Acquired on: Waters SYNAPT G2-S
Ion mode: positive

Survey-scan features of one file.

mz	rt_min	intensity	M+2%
162.937	13.70	1.8e2	-
201.888	13.76	1.6e3	-
275.888	13.76	1.6e3	-
196.913	13.76	1.6e3	-
124.957	13.76	1.1e3	-
392.815	13.76	1.1e3	-
135.993	13.76	1.1e3	-
186.957	13.76	9.0e2	-
160.965	13.76	8.0e2	-
219.898	13.76	7.9e2	-
136.463	13.76	6.7e2	-
196.411	13.76	6.5e2	-
396.792	13.76	6.5e2	-
233.877	13.76	5.5e2	-
173.982	13.76	5.1e2	-
140.971	13.76	4.1e2	-
115.940	13.76	4.0e2	-
260.891	13.76	3.8e2	-
210.408	13.76	3.7e2	-
187.407	13.76	3.0e2	-
180.425	13.76	2.6e2	-
155.960	13.76	2.5e2	-
264.345	13.76	2.4e2	-
221.912	13.76	2.4e2	-
329.846	13.76	1.8e2	-
247.894	13.84	1.5e3	-
101.940	13.84	1.4e3	-
303.884	13.84	1.4e3	-
193.917	13.84	1.3e3	-
145.930	13.84	1.1e3	-
411.757	13.84	1.1e3	-
218.868	13.84	8.9e2	-
172.862	13.84	8.6e2	-
367.829	13.84	8.0e2	-
217.860	13.84	7.6e2	-
192.922	13.84	7.0e2	-
133.912	13.84	6.4e2	-
453.786	13.84	5.5e2	-
193.931	13.84	4.9e2	-
210.940	13.84	4.5e2	-
261.908	13.84	4.1e2	-
173.930	13.84	3.8e2	-
348.887	13.84	3.6e2	-
168.921	13.84	3.5e2	-
339.832	13.84	3.4e2	-
240.391	13.84	3.3e2	-
228.891	13.84	2.8e2	-
231.891	13.84	2.8e2	-
205.418	13.84	2.1e2	-
408.851	13.84	1.9e2	-
209.940	13.89	1.5e3	-
111.969	13.89	1.1e3	-
234.863	13.89	1.0e3	-
197.909	13.89	9.1e2	-
191.933	13.89	8.9e2	-
276.884	13.89	8.0e2	-
201.956	13.89	8.0e2	-
188.938	13.89	5.4e2	-
177.902	13.89	5.3e2	-
174.878	13.89	4.5e2	-
235.873	13.89	4.4e2	-
260.862	13.89	4.4e2	-
124.977	13.89	3.4e2	-
183.957	13.89	3.3e2	-
128.952	13.89	3.2e2	-
192.939	13.89	3.2e2	-
409.763	13.89	3.0e2	-
165.923	13.89	2.4e2	-
297.835	13.89	1.8e2	-
110.978	13.89	1.6e2	-
312.836	13.89	1.6e2	-
307.860	13.97	1.6e3	-
222.960	13.97	6.6e2	-
251.900	13.97	5.4e2	-
192.930	13.97	4.8e2	-
128.972	13.97	4.2e2	-
177.969	13.97	3.1e2	-
261.916	13.97	2.5e2	-
326.869	13.97	2.3e2	-
189.936	13.97	1.6e2	-
150.915	14.03	5.5e2	-
322.890	14.03	4.8e2	-
255.944	14.03	4.5e2	-
169.908	14.03	4.5e2	-
177.967	14.03	3.7e2	-
408.786	14.03	3.6e2	-
386.834	14.03	2.3e2	-
305.865	14.03	2.3e2	-
179.939	14.03	2.2e2	-
323.832	14.03	1.8e2	-
194.938	14.11	2.4e2	-
155.963	14.11	1.6e2	-
149.928	14.16	3.6e2	-
135.946	14.16	2.7e2	-
280.867	14.16	2.2e2	-
404.841	14.16	9.1e1	-
152.071	14.22	1.9e2	-
227.951	14.22	1.7e2	-
267.871	14.22	1.6e2	-
275.875	14.30	1.8e2	-
284.901	14.30	9.9e1	-
227.888	14.35	5.0e2	-
199.944	14.35	2.8e2	-
246.895	14.43	3.8e2	-
280.096	14.43	2.4e2	-
143.970	14.43	2.3e2	-
409.815	14.43	1.9e2	-
412.756	14.43	1.7e2	-
183.932	14.43	1.5e2	-
128.951	14.49	1.9e2	-
308.865	14.57	1.8e2	-
261.908	14.62	1.6e2	-
253.911	14.62	1.2e2	-
